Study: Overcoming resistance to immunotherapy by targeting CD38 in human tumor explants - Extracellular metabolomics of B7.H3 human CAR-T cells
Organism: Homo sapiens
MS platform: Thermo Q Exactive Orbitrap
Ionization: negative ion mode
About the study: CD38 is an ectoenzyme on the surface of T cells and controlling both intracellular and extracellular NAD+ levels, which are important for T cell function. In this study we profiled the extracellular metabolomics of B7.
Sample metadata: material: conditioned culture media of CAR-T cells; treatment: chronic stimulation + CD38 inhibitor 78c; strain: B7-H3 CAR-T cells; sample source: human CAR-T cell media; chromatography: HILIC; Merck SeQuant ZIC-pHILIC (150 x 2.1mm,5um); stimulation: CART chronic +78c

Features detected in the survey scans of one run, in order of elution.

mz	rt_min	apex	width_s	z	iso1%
213.186	1.83	3.2e5	12	-	-
205.159	1.83	3.0e5	20	-	-
239.129	1.83	2.8e5	16	-	-
254.220	1.83	2.8e5	14	-	-
216.123	1.85	1.4e6	10	1	13
482.293	1.85	8.6e5	21	-	-
197.154	1.85	7.9e5	9	-	-
280.621	1.85	6.3e5	14	-	-
257.175	1.85	5.9e5	13	-	-
333.206	1.85	4.4e5	10	-	-
375.217	1.85	4.1e5	12	-	-
265.180	1.85	3.6e5	12	-	-
267.196	1.85	3.6e5	13	-	-
381.080	1.85	3.4e5	7	-	-
399.220	1.85	2.7e5	10	-	-
229.053	1.87	2.6e6	9	1	10
199.170	1.87	2.4e6	12	1	11
271.227	1.87	1.3e6	10	1	16
351.127	1.87	8.3e5	10	-	-
329.169	1.87	8.2e5	15	-	-
285.043	1.87	5.2e5	8	-	-
243.196	1.87	4.8e5	9	-	-
401.087	1.87	4.3e5	7	-	-
290.082	1.87	4.1e5	7	-	-
414.200	1.87	3.5e5	17	-	-
245.048	1.87	3.1e5	6	-	-
286.636	1.87	2.7e5	7	-	-
365.117	1.88	2.5e6	9	1	19
257.048	1.88	2.0e6	10	1	14
185.154	1.88	9.7e5	9	-	-
377.233	1.88	8.3e5	13	1	32
379.249	1.88	5.6e5	7	-	-
241.180	1.88	5.1e5	10	-	-
313.238	1.88	4.4e5	8	-	-
283.191	1.88	3.2e5	9	-	-
213.149	1.88	3.0e5	8	-	-
371.015	1.88	2.9e5	8	-	-
301.642	1.88	2.9e5	14	-	-
353.233	1.90	1.0e6	10	1	31
279.629	1.90	6.3e5	9	-	-
501.215	1.90	6.2e5	10	1	35
283.075	1.90	5.3e5	8	-	-
215.165	1.90	4.8e5	7	-	-
181.053	1.92	2.1e6	7	-	-
347.107	1.92	8.4e5	6	-	-
351.217	1.92	7.1e5	8	-	-
263.004	1.92	6.7e5	6	-	-
169.123	1.92	5.7e5	14	-	-
353.048	1.92	5.5e5	9	-	-
274.047	1.92	4.0e5	10	-	-
355.249	1.92	3.8e5	5	-	-
183.138	1.92	3.8e5	6	-	-
213.022	1.94	2.9e6	7	-	-
231.033	1.94	2.4e6	8	-	-
290.996	1.94	1.6e6	7	-	-
329.233	1.94	1.5e6	10	-	-
351.184	1.94	9.3e5	7	-	-
185.118	1.94	9.1e5	10	-	-
395.065	1.94	8.9e5	6	-	-
167.107	1.94	5.0e5	7	-	-
385.074	1.96	1.1e6	8	-	-
412.169	1.96	8.8e5	20	-	-
396.087	1.96	7.5e5	14	-	-
192.035	1.98	2.7e6	8	-	-
249.031	1.98	2.5e6	8	-	-
645.268	1.98	2.3e6	8	1	51
483.168	1.98	2.3e6	11	1	26
192.033	1.98	1.7e6	6	-	-
192.077	1.98	1.6e6	8	-	-
631.252	1.98	1.4e6	8	-	-
659.284	1.98	1.3e6	9	-	-
149.043	1.98	1.3e6	9	-	-
272.123	1.98	1.1e6	16	-	-
705.148	1.98	1.1e6	10	-	-
167.038	1.98	8.9e5	10	-	-
76.002	1.98	6.8e5	8	-	-
74.005	2.00	1.9e6	9	-	-
74.246	2.00	1.7e6	7	-	-
544.177	2.00	8.3e5	10	-	-
83.274	2.02	2.3e6	9	-	-
227.038	2.02	1.2e6	8	-	-
229.017	2.02	1.0e6	7	-	-
74.245	2.02	1.0e6	8	-	-
99.986	2.02	9.5e5	8	-	-
369.068	2.02	8.2e5	10	-	-
91.740	2.02	6.1e5	8	-	-
72.277	2.02	5.9e5	9	-	-
71.991	2.02	4.3e5	8	-	-
174.038	2.04	1.7e6	8	-	-
155.107	2.04	8.8e5	13	-	-
199.006	2.06	2.6e6	8	-	-
228.126	2.06	2.0e6	9	-	-
191.978	2.06	1.8e6	10	-	-
158.028	2.06	1.5e6	9	-	-
418.076	2.06	1.2e6	14	-	-
373.083	2.06	1.0e6	14	-	-
433.047	2.06	9.5e5	14	-	-
72.999	2.06	7.3e5	9	-	-
294.178	2.06	6.6e5	9	-	-
151.040	2.06	6.6e5	9	-	-
